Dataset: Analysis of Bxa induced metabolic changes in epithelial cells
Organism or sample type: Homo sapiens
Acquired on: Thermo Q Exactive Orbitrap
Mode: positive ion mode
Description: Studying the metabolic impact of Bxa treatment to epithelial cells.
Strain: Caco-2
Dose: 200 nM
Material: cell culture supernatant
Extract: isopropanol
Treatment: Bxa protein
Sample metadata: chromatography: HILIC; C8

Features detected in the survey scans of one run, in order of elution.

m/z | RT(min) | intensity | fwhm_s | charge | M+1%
663.454 | 0.45 | 7.0e4 | 1 | - | -
680.481 | 0.45 | 6.8e4 | 1 | - | -
560.471 | 0.45 | 5.8e4 | 1 | - | -
203.053 | 0.45 | 4.4e4 | 1 | - | -
214.228 | 0.45 | 3.1e4 | 4 | - | -
510.437 | 0.45 | 3.1e4 | 1 | - | -
466.411 | 0.45 | 2.9e4 | 2 | 1 | 30
356.280 | 0.45 | 2.7e4 | 3 | - | -
422.384 | 0.45 | 2.7e4 | 2 | - | -
78.723 | 0.45 | 2.4e4 | 1 | - | -
576.466 | 0.45 | 2.4e4 | 1 | - | -
685.436 | 0.45 | 1.7e4 | 27 | 1 | 53
273.254 | 0.46 | 6.2e4 | 3 | - | -
80.948 | 0.46 | 4.4e4 | 2 | - | -
444.309 | 0.46 | 3.6e4 | 13 | - | -
144.102 | 0.46 | 3.3e4 | 30 | - | -
334.223 | 0.46 | 3.2e4 | 4 | - | -
346.223 | 0.46 | 2.4e4 | 15 | - | -
554.463 | 0.46 | 2.1e4 | 2 | - | -
350.218 | 0.46 | 2.0e4 | 2 | - | -
368.244 | 0.46 | 2.0e4 | 4 | 1 | 36
550.629 | 0.46 | 1.8e4 | 2 | 1 | 32
82.945 | 0.46 | 1.8e4 | 2 | - | -
170.081 | 0.46 | 1.8e4 | 58 | - | -
118.065 | 0.47 | 4.6e4 | 43 | - | -
318.228 | 0.47 | 2.6e4 | 4 | - | -
553.460 | 0.47 | 2.5e4 | 2 | - | -
290.196 | 0.47 | 2.2e4 | 3 | - | -
316.212 | 0.47 | 2.0e4 | 7 | - | -
276.181 | 0.47 | 1.9e4 | 3 | - | -
216.923 | 0.47 | 8.9e4 | 3 | - | -
371.316 | 0.47 | 5.0e4 | 42 | 1 | 28
144.982 | 0.47 | 4.5e4 | 43 | - | -
218.920 | 0.47 | 2.5e4 | 3 | - | -
226.952 | 0.48 | 1.4e5 | 3 | - | -
158.964 | 0.48 | 4.1e4 | 4 | - | -
90.977 | 0.48 | 3.6e4 | 3 | - | -
146.980 | 0.48 | 1.9e4 | 30 | - | -
266.173 | 0.48 | 1.8e4 | 26 | - | -
243.942 | 0.48 | 3.6e4 | 5 | - | -
72.081 | 0.48 | 2.0e4 | 17 | - | -
132.102 | 0.49 | 1.1e5 | 58 | - | -
172.133 | 0.49 | 2.8e4 | 12 | - | -
118.086 | 0.49 | 5.1e4 | 4 | - | -
250.178 | 0.51 | 1.0e5 | 10 | - | -
186.149 | 0.51 | 7.3e4 | 15 | - | -
130.086 | 0.51 | 3.3e4 | 60 | - | -
86.096 | 0.52 | 4.6e4 | 43 | - | -
203.081 | 0.53 | 1.3e5 | 5 | - | -
118.086 | 0.56 | 5.0e4 | 37 | - | -
107.967 | 0.57 | 5.5e4 | 13 | - | -
128.071 | 0.57 | 3.7e4 | 43 | - | -
81.045 | 0.59 | 2.6e4 | 63 | - | -
201.233 | 0.59 | 1.7e5 | 8 | - | -
166.086 | 0.62 | 3.9e4 | 62 | - | -
114.091 | 0.63 | 3.3e4 | 61 | - | -
107.967 | 0.68 | 4.3e4 | 13 | - | -
362.218 | 0.68 | 1.9e4 | 49 | - | -
235.133 | 0.70 | 3.4e4 | 61 | - | -
277.910 | 0.73 | 1.7e4 | 27 | - | -
203.081 | 0.73 | 1.3e5 | 2 | - | -
90.055 | 0.74 | 2.2e4 | 42 | - | -
195.088 | 0.75 | 3.6e4 | 61 | - | -
394.353 | 0.75 | 3.6e4 | 63 | - | -
438.379 | 0.75 | 9.6e4 | 63 | - | -
203.081 | 0.80 | 1.3e5 | 4 | - | -
496.421 | 0.84 | 4.9e4 | 64 | - | -
647.459 | 0.84 | 1.9e4 | 31 | - | -
203.081 | 0.85 | 1.3e5 | 2 | - | -
174.128 | 0.86 | 2.7e4 | 60 | - | -
482.406 | 0.87 | 1.3e5 | 64 | 1 | 28
203.081 | 0.89 | 1.4e5 | 3 | - | -
593.240 | 0.91 | 2.1e4 | 5 | - | -
294.952 | 0.91 | 1.3e5 | 24 | - | -
615.222 | 0.91 | 1.9e4 | 4 | 1 | 38
341.104 | 0.91 | 1.8e4 | 7 | - | -
566.303 | 0.92 | 7.2e4 | 5 | 1 | 23
393.334 | 0.92 | 6.8e4 | 5 | 1 | 27
491.302 | 0.92 | 4.7e4 | 4 | 1 | 31
514.378 | 0.92 | 3.2e4 | 4 | 1 | 32
495.273 | 0.92 | 1.8e4 | 4 | 1 | 33
371.352 | 0.92 | 9.0e4 | 5 | 1 | 25
269.035 | 0.92 | 7.3e4 | 7 | - | -
388.379 | 0.92 | 4.6e4 | 5 | 1 | 24
473.958 | 0.94 | 5.0e4 | 6 | - | -
389.363 | 0.94 | 3.5e4 | 5 | - | -
522.951 | 0.94 | 2.1e4 | 6 | - | -
297.049 | 0.94 | 2.1e4 | 7 | - | -
458.315 | 0.95 | 2.4e4 | 6 | - | -
223.977 | 0.95 | 3.5e4 | 7 | - | -
262.960 | 0.96 | 3.1e4 | 5 | - | -
268.014 | 0.97 | 4.1e4 | 8 | - | -
266.983 | 0.98 | 2.5e4 | 7 | - | -
232.986 | 0.98 | 2.1e4 | 4 | - | -
491.292 | 0.98 | 5.1e4 | 8 | - | -
337.053 | 1.00 | 1.2e5 | 7 | 1 | 19
203.081 | 1.01 | 1.2e5 | 3 | - | -
540.447 | 1.02 | 4.7e4 | 65 | 1 | 36
495.992 | 1.03 | 3.9e4 | 7 | 1 | 28
369.079 | 1.03 | 2.7e4 | 6 | - | -
